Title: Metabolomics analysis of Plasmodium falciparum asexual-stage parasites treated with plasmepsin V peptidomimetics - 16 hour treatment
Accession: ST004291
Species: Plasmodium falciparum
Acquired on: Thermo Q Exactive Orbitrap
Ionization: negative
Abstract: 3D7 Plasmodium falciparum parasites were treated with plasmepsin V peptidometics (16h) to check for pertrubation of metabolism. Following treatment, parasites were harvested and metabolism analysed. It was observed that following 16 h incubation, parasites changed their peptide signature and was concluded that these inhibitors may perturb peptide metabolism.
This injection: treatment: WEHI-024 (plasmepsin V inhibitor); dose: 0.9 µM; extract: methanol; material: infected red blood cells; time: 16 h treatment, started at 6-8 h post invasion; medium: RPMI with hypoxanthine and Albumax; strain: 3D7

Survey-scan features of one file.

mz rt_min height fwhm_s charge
356.904 5.14 7.4e5 131 -
228.956 5.14 4.1e5 119 -
378.886 5.16 1.1e6 170 -
335.900 5.24 3.6e5 120 -
546.823 5.25 6.6e5 180 1
312.914 5.27 4.0e6 162 -
484.850 5.27 9.0e5 177 -
207.953 5.29 3.2e5 117 -
400.868 5.44 7.7e6 176 -
188.968 5.62 3.0e5 10 -
440.860 5.64 2.2e6 177 -
401.871 5.81 4.5e5 175 -
685.778 5.84 4.5e5 138 -
314.900 5.96 3.0e5 174 -
506.832 6.10 1.7e6 177 -
348.388 6.21 3.0e5 170 -
115.001 6.28 4.6e5 105 -
876.692 6.28 3.9e5 137 -
100.986 6.32 7.6e6 33 -
718.762 6.52 7.5e5 158 -
791.743 6.58 3.1e5 124 -
100.986 6.76 6.4e6 15 -
665.779 6.81 5.2e5 134 -
632.795 6.81 4.0e5 117 -
367.882 6.83 2.1e6 174 -
579.812 6.86 5.0e5 136 -
824.727 7.02 1.5e6 172 -
100.986 7.09 6.6e6 25 -
559.815 7.09 4.8e5 146 -
930.692 7.11 8.0e5 158 -
771.745 7.12 3.4e5 131 1
347.886 7.14 2.7e6 174 -
1014.674 7.14 3.1e5 155 -
612.798 7.15 1.9e6 175 -
738.760 7.15 3.7e5 116 -
100.986 7.40 5.3e6 6 -
136.999 7.42 3.0e5 144 -
109.004 7.43 5.6e5 149 -
293.176 7.48 1.2e6 49 -
177.092 7.48 3.3e5 205 -
325.185 7.48 3.1e5 51 -
311.169 7.52 3.8e5 51 1
116.935 7.53 3.5e5 28 -
875.687 7.56 7.5e5 140 -
114.936 7.56 5.6e5 33 -
143.108 7.58 2.0e6 26 1
154.087 7.58 9.2e5 11 -
248.080 7.58 7.1e5 8 2
294.179 7.58 2.9e5 25 -
193.051 7.60 2.7e6 6 -
556.326 7.60 1.1e6 6 1
149.995 7.60 1.0e6 119 -
221.082 7.60 6.7e5 23 -
584.357 7.60 5.8e5 10 1
480.310 7.60 4.1e5 6 -
151.015 7.60 3.8e5 130 -
313.120 7.61 4.1e6 5 1
237.125 7.61 2.4e6 8 1
115.076 7.61 2.4e6 5 1
391.285 7.61 2.0e6 4 -
171.067 7.61 1.6e6 4 -
342.141 7.61 1.2e6 6 2
478.294 7.61 8.7e5 6 1
91.022 7.61 8.3e5 7 -
619.295 7.61 7.8e5 5 -
157.087 7.61 7.0e5 5 -
500.278 7.61 6.1e5 5 -
110.025 7.61 5.6e5 4 -
183.103 7.61 5.5e5 5 -
338.246 7.61 5.3e5 5 -
597.311 7.61 4.8e5 5 -
131.071 7.61 4.8e5 4 -
517.275 7.61 4.7e5 6 -
385.235 7.61 4.5e5 7 -
227.093 7.61 4.4e5 5 -
241.144 7.61 4.3e5 4 -
599.321 7.61 4.2e5 4 -
171.103 7.61 4.2e5 7 -
254.103 7.61 3.8e5 4 -
203.093 7.61 3.8e5 4 -
227.129 7.61 3.4e5 7 -
173.118 7.61 3.1e5 5 -
260.129 7.61 3.0e5 5 -
225.161 7.63 1.4e8 4 1
451.329 7.63 1.1e8 5 1
513.329 7.63 7.1e7 5 1
353.049 7.63 3.8e7 4 1
677.499 7.63 3.6e7 4 1
739.499 7.63 3.6e7 4 1
473.311 7.63 7.6e6 5 1
761.483 7.63 4.3e6 4 1
527.345 7.63 4.1e6 5 1
667.423 7.63 4.0e6 3 2
699.481 7.63 3.7e6 4 1
535.311 7.63 3.2e6 5 1
487.306 7.63 3.0e6 6 1
101.061 7.63 2.9e6 6 -
495.292 7.63 2.1e6 5 1
557.294 7.63 1.6e6 5 1
753.517 7.63 1.6e6 4 1
